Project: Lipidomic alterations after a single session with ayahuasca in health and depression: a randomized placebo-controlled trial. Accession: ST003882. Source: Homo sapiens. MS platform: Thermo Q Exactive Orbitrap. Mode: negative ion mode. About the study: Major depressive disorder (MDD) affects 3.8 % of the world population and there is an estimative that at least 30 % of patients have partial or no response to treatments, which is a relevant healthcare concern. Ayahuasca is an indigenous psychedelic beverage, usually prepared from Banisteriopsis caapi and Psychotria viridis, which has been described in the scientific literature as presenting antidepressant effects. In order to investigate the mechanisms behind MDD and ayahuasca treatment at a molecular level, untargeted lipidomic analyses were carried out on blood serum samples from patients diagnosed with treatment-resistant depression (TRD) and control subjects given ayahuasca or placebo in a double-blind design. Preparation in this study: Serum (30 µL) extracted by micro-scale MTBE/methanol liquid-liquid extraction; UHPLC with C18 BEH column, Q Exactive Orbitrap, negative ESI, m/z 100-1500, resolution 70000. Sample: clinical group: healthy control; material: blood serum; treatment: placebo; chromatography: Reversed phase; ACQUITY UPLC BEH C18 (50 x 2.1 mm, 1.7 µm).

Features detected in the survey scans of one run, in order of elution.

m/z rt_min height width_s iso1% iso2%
401.1814 12.53 3.4e5 82 - -
133.9917 12.53 3.1e5 91 - -
397.1996 12.53 2.9e5 21 - -
501.2703 12.53 2.5e5 21 - -
153.0227 12.53 2.4e5 24 - -
187.0612 12.53 2.4e5 6 - -
279.1637 12.53 2.3e5 7 - -
536.2713 12.53 2.3e5 6 - -
141.0112 12.53 2.3e5 8 - -
445.2080 12.53 2.2e5 17 - -
197.9632 12.53 1.9e5 9 - -
261.1344 12.54 3.1e5 65 - -
117.9191 12.54 2.9e5 42 - -
438.1983 12.54 2.1e5 6 - -
141.0533 12.54 1.9e5 5 - -
387.2389 12.55 2.2e5 19 - -
465.1898 12.55 1.7e5 6 - -
422.3021 12.57 4.0e5 24 - -
425.1950 12.57 2.6e5 20 - -
509.3533 12.57 2.5e5 14 - -
329.1970 12.57 2.2e5 17 - -
302.9991 12.57 2.0e5 6 - -
371.2439 12.57 1.8e5 5 - -
450.1981 12.58 2.9e5 33 - -
397.2447 12.58 2.2e5 9 - -
111.0451 12.58 1.8e5 6 - -
403.2701 12.59 3.4e5 14 - -
197.0819 12.59 2.7e5 11 - -
467.3739 12.59 1.9e5 12 - -
343.1402 12.60 2.7e5 14 - -
283.1185 12.60 2.2e5 11 - -
361.0121 12.60 1.8e5 10 - -
387.2753 12.60 1.8e5 14 - -
297.1347 12.61 2.4e5 18 - -
118.9182 12.61 2.1e5 12 - -
453.2255 12.61 2.0e5 9 - -
343.2487 12.61 1.7e5 9 - -
125.0608 12.63 2.2e5 10 - -
469.1576 12.63 2.2e5 12 - -
287.0448 12.63 2.2e5 22 - -
203.9826 12.63 2.1e5 22 - -
399.2752 12.63 1.9e5 4 - -
525.2473 12.63 1.6e5 7 - -
337.1060 12.64 1.9e5 7 - -
135.0453 12.64 1.8e5 7 - -
198.1136 12.65 2.9e5 88 - -
487.2547 12.65 2.0e5 7 - -
315.2541 12.65 2.0e5 9 - -
247.1186 12.65 1.9e5 14 - -
151.0764 12.65 1.9e5 7 - -
392.1564 12.66 3.1e5 25 - -
311.1499 12.66 2.4e5 16 - -
367.2852 12.66 2.3e5 16 - -
360.0168 12.68 2.8e5 58 - -
125.0431 12.68 2.0e5 11 - -
302.9989 12.68 2.0e5 14 - -
299.1136 12.68 1.8e5 8 - -
407.1482 12.68 1.7e5 7 - -
369.2645 12.69 2.5e5 16 - -
259.0825 12.69 2.4e5 6 - -
214.1895 12.69 2.3e5 6 - -
167.0713 12.69 2.1e5 5 - -
459.2235 12.69 2.1e5 14 - -
489.1909 12.69 2.0e5 6 - -
201.1497 12.69 1.9e5 11 - -
531.3169 12.69 1.8e5 6 - -
132.9235 12.70 4.2e5 81 - -
208.0155 12.70 2.8e5 42 - -
383.3167 12.70 2.2e5 9 - -
523.2556 12.70 2.1e5 9 - -
144.1111 12.70 2.1e5 13 - -
131.0713 12.70 2.1e5 19 - -
353.1735 12.71 3.3e5 40 - -
343.0370 12.71 2.8e5 31 - -
369.1914 12.71 2.0e5 6 - -
457.9986 12.71 1.9e5 9 - -
137.0274 12.72 4.0e5 4 - -
495.4420 12.72 2.5e5 6 - -
150.0019 12.72 1.8e5 10 - -
467.2056 12.73 3.0e5 42 - -
286.0032 12.73 2.6e5 38 - -
281.0367 12.73 2.4e5 24 - -
347.2077 12.73 2.3e5 19 - -
145.0871 12.73 2.0e5 12 - -
160.9738 12.75 3.8e5 78 - -
379.1976 12.75 2.3e5 4 - -
204.0264 12.75 2.0e5 14 - -
113.9262 12.76 3.9e5 74 - -
494.2240 12.76 2.9e5 13 - -
687.5717 12.76 2.8e5 17 - -
125.0608 12.76 2.6e5 4 - -
379.2514 12.76 2.5e5 4 - -
520.2794 12.76 2.1e5 12 - -
141.0115 12.76 2.0e5 10 - -
355.2126 12.76 1.9e5 8 - -
459.9700 12.76 1.7e5 10 - -
253.1436 12.77 2.6e5 9 - -
487.2908 12.77 2.0e5 9 - -
501.3068 12.77 1.9e5 10 - -
483.1733 12.78 2.6e5 22 - -
